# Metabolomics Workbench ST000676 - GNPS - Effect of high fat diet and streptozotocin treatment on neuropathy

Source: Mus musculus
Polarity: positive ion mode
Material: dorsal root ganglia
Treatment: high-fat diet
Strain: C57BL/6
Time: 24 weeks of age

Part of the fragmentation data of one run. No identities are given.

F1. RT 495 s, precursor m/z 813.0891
184.073 15
252.271 6
264.268 42
265.270 18
266.276 4
282.282 5
283.289 3
292.300 2
354.405 2
355.415 2
368.383 2
602.623 3
614.621 12
619.641 3
620.632 3
630.613 8
631.625 12
632.629 100
633.638 12
634.632 5
649.633 6
650.643 40
651.652 5
794.684 79
795.698 17

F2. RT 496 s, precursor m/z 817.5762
125.000 4
184.073 100
185.076 42
186.078 16
638.645 2
799.697 12
800.701 3
815.091 7

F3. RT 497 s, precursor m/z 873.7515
184.073 16
688.631 8
797.694 3
815.701 100
873.752 29

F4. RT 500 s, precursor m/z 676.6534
252.273 4
264.266 28
282.277 4
292.296 11
354.393 3
355.315 7
355.341 3
361.281 3
628.643 2
640.627 5
640.675 4
641.540 6
658.646 100
659.545 9

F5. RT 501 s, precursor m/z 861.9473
354.409 100
508.549 2
676.633 5
861.943 28

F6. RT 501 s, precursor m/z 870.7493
59.064 10
125.000 3
184.073 87
264.269 11
614.620 11
632.632 45
650.639 8
794.684 100
812.694 30
867.927 10

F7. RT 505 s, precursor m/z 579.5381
239.247 1
267.273 1
284.294 3
301.141 29
579.534 100

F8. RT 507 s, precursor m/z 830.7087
184.073 19
185.075 2
632.629 2
650.642 20
668.654 33
687.630 1
688.630 2
689.632 11
795.685 2
812.688 6
813.696 1
830.710 100

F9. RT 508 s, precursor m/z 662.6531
252.261 7
264.271 35
278.288 3
282.284 3
338.376 7
341.309 15
361.282 5
384.419 100
495.260 4
547.476 2
564.529 2
604.621 2
627.517 3
627.585 2
632.621 6
632.649 4
644.628 54
645.537 5
645.554 8

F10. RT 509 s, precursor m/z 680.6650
59.063 3
263.238 2
354.411 2
381.301 9
383.314 24
407.316 31
409.332 8
439.203 5
495.264 21
551.328 25
575.503 40
607.392 32
662.646 6
663.454 100
680.663 23

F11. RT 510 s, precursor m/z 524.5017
160.092 1
308.332 1
310.344 1
324.364 3
326.345 1
354.408 2
366.372 6
376.372 1
394.368 3
412.375 18
478.525 3
478.552 1
507.235 1
507.467 1
507.505 1
507.523 1
522.830 2
524.504 100

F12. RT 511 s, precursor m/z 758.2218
147.066 2
184.074 1
207.032 2
221.083 4
267.001 1
281.051 19
295.100 1
326.965 2
341.017 8
355.070 6
369.123 1
400.981 1
415.036 6
429.088 11
503.106 15
741.204 1
758.220 100

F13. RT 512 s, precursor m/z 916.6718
146.982 1
652.668 1
711.626 1
733.603 11
810.688 1
834.683 1
844.673 1
857.600 13
858.692 1
916.676 100

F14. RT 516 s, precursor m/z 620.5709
59.063 3
81.075 4
123.121 9
231.212 5
265.259 15
282.287 5
354.371 18
354.413 18
438.500 26
525.206 26
525.227 2
537.254 19
555.251 5
555.272 12
562.574 7
602.597 26
602.627 13
603.391 3
603.428 5
603.560 5
603.603 8
620.574 100

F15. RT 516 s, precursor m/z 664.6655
59.064 8
252.266 3
264.269 26
282.280 3
341.307 5
354.410 2
383.136 4
384.148 5
439.205 7
440.208 8
495.264 21
496.268 49
549.486 7
551.325 14
552.333 54
606.617 16
607.376 2
607.399 5
608.395 70
628.628 4
628.652 5
629.534 11
646.556 3
646.647 78
647.553 10
647.599 3
647.672 5
664.670 100

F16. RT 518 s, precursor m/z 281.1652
121.028 5
122.030 4
123.033 3
149.023 57
150.026 79
151.028 100
205.084 3
206.088 7
207.091 20
281.165 28

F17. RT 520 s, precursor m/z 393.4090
57.073 2
69.072 1
71.088 3
81.069 1
85.098 1
95.089 1
109.103 1
113.128 1
114.139 2
121.026 1
123.116 1
125.131 1
149.022 28
150.026 22
151.029 14
167.033 3
168.037 3
169.038 2
263.144 1
280.167 1
281.167 3
375.404 2
376.245 1
376.263 4
393.410 100

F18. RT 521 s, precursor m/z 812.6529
184.074 1
252.271 1
264.269 11
282.277 1
339.290 3
390.278 4
392.294 5
395.349 1
421.371 14
423.382 13
474.368 3
614.628 6
627.532 4
632.636 21
650.645 4
671.637 8
794.687 53
812.660 100

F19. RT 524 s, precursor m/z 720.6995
184.073 3
263.237 4
265.251 2
341.301 2
417.339 2
419.342 2
421.329 80
423.345 75
579.533 15
601.518 100
605.549 48
662.678 5
685.595 7
703.483 5
703.601 25

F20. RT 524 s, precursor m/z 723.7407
59.064 2
88.114 2
495.259 3
551.327 4
580.362 8
607.387 7
663.453 27
706.504 100

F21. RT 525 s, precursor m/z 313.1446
81.070 2
88.118 2
91.054 75
149.023 100
205.088 29
239.075 9
281.243 4
295.203 7
296.226 4

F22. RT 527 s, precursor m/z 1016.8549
354.408 63
872.719 11
873.691 3
874.713 1
894.708 1
895.714 2
956.682 4
1016.847 100

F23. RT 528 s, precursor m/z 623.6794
88.113 17
536.579 100
623.680 50

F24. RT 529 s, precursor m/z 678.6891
59.062 2
221.143 2
252.266 3
264.269 28
282.280 3
291.232 4
292.303 3
293.311 3
316.274 4
390.305 6
391.314 4
563.524 4
580.543 6
642.654 9
643.595 14
660.669 100
661.429 3
661.454 7
661.497 3
661.606 33
661.681 2
678.688 99

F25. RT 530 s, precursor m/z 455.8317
86.097 3
124.996 2
321.212 100
354.403 8
407.317 15
435.302 3
455.835 46

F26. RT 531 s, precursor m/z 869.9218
146.984 12
184.073 73
185.075 6
208.000 6
663.662 5
664.648 17
683.614 14
685.615 5
686.615 41
689.712 6
711.629 8
715.680 8
764.703 100
810.598 44
810.632 21
826.576 21
835.602 8
843.753 14
844.658 18
844.692 23
845.671 13
845.714 6
852.744 8
865.710 12
866.662 29
866.710 17
866.842 6
867.699 10

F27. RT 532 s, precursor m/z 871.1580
184.073 45
185.077 3
457.199 2
504.345 3
543.318 2
590.444 4
591.455 3
686.622 4
689.647 19
690.642 8
690.675 4
727.388 3
765.711 5
769.417 2
826.562 2
826.605 2
846.687 5
846.716 2
847.684 3
847.713 5
849.624 2
849.653 2
852.722 5
853.723 2
868.624 4
868.670 5
869.630 3
871.160 100

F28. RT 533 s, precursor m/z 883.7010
184.073 11
689.645 3
711.626 7
835.623 12
872.714 100
873.717 6
883.700 30

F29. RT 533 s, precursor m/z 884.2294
184.073 20
689.648 3
711.631 8
712.629 7
835.619 11
836.630 11
872.714 98
873.715 100
874.713 3

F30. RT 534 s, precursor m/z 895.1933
146.981 12
689.646 25
690.650 13
711.627 81
712.628 44
835.621 100
836.623 73
891.832 3
892.835 4
895.191 56

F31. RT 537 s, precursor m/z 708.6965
59.062 8
263.239 2
407.315 29
409.331 38
411.347 23
435.347 4
437.371 1
575.504 6
603.532 54
632.630 4
650.655 2
691.601 2
708.693 100

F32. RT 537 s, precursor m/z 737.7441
59.064 2
88.112 13
184.076 3
264.267 3
431.276 3
432.281 2
453.512 2
579.534 4
593.379 4
594.376 2
604.530 3
632.632 15
650.641 13
702.581 22
720.524 100
720.595 2
720.626 2
737.745 78

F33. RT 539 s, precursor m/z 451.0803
59.062 100
59.073 14
60.068 19
60.083 52
69.072 15
84.085 17
85.104 4
102.128 5
102.134 14
111.124 10
149.025 49
297.338 24
356.935 35
373.960 9
415.358 9
434.200 38

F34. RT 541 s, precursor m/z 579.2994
301.141 100
579.292 17

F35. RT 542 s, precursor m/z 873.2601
125.000 4
184.073 100
185.076 17
870.919 8

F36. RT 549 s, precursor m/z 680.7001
439.204 4
495.266 18
551.327 22
607.390 31
622.649 3
663.454 100

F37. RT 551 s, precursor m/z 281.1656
121.027 4
122.032 4
123.035 4
149.023 56
150.026 85
151.028 100
205.085 3
206.089 7
207.093 16
281.165 23

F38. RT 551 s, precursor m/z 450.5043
55.057 1
59.063 13
60.068 1
60.084 1
69.073 1
71.087 1
88.118 1
142.158 1
149.021 1
198.220 1
200.232 1
282.319 3
284.319 1
284.341 2
312.363 1
338.389 1
340.402 2
391.278 1
450.504 100

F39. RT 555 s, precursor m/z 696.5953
132.138 1
339.289 20
341.309 1
395.348 1
397.367 22
581.537 1
661.612 43
679.627 4
696.598 100

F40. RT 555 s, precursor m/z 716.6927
59.063 18
326.377 1
699.515 1
699.593 5
699.627 1
716.692 100

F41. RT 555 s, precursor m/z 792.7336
184.074 1
264.265 1
337.238 1
466.529 2
466.546 1
493.390 1
605.538 1
605.556 1
606.548 1
607.377 1
607.556 13
651.522 2
651.539 3
691.652 4
696.564 1
696.591 2
697.581 1
708.685 1
732.543 1
732.572 1
734.548 1
734.571 1
756.612 5
775.568 2
775.600 1
775.641 1
790.038 2
792.734 100

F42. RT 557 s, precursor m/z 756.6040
146.973 1
337.242 13
339.295 1
397.301 2
416.310 1
478.526 6
551.508 2
573.485 3
576.552 1
603.518 1
603.568 1
615.549 1
627.497 1
696.589 21
697.470 5
721.661 1
738.615 1
739.625 2
739.677 1
756.607 100

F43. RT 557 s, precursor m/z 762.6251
184.073 34
185.074 3
263.238 4
437.362 2
463.377 39
465.391 63
467.413 6
489.394 24
491.408 48
493.427 4
517.428 9
519.438 6
545.451 8
547.469 19
573.483 47
575.503 27
577.517 7
601.519 40
629.548 2
680.622 100
702.604 8
745.625 11
745.657 6

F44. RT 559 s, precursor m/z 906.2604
147.064 1
207.032 1
221.084 3
266.998 1
281.051 4
295.105 1
341.018 5
355.070 13
369.125 1
400.984 1
415.037 1
429.090 19
489.055 1
503.107 2
577.124 1
651.147 1
889.236 1
906.261 100

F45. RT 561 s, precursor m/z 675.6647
360.353 16
640.629 100
658.636 3
675.667 12

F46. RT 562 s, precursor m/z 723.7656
263.239 2
337.273 23
338.278 16
339.289 4
340.294 3
423.381 4
424.390 4
425.400 23
426.404 34
495.270 3
551.331 5
607.397 10
663.456 34
665.653 4
688.630 100
705.699 2
706.502 3
706.641 7
723.771 4

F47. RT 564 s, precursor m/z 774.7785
88.113 15
184.072 6
338.296 1
338.335 5
339.288 11
382.444 2
383.442 5
383.461 1
384.441 2
414.258 1
480.566 1
506.283 1
578.640 1
589.545 1
603.511 1
603.536 1
633.564 1
633.586 2
659.586 4
659.623 2
687.677 4
687.702 1
731.493 1
739.726 1
756.575 1
757.594 1
772.072 1
774.777 100

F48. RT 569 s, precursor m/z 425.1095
155.076 6
263.238 8
300.326 57
301.334 100
339.379 13
340.378 4
356.401 14

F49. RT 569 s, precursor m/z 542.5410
225.005 2
480.551 27
506.568 100
507.335 14

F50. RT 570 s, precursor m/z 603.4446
109.098 2
135.119 3
197.082 4
265.255 8
480.549 100
603.437 19

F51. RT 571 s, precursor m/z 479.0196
88.113 100
89.116 14
256.297 3
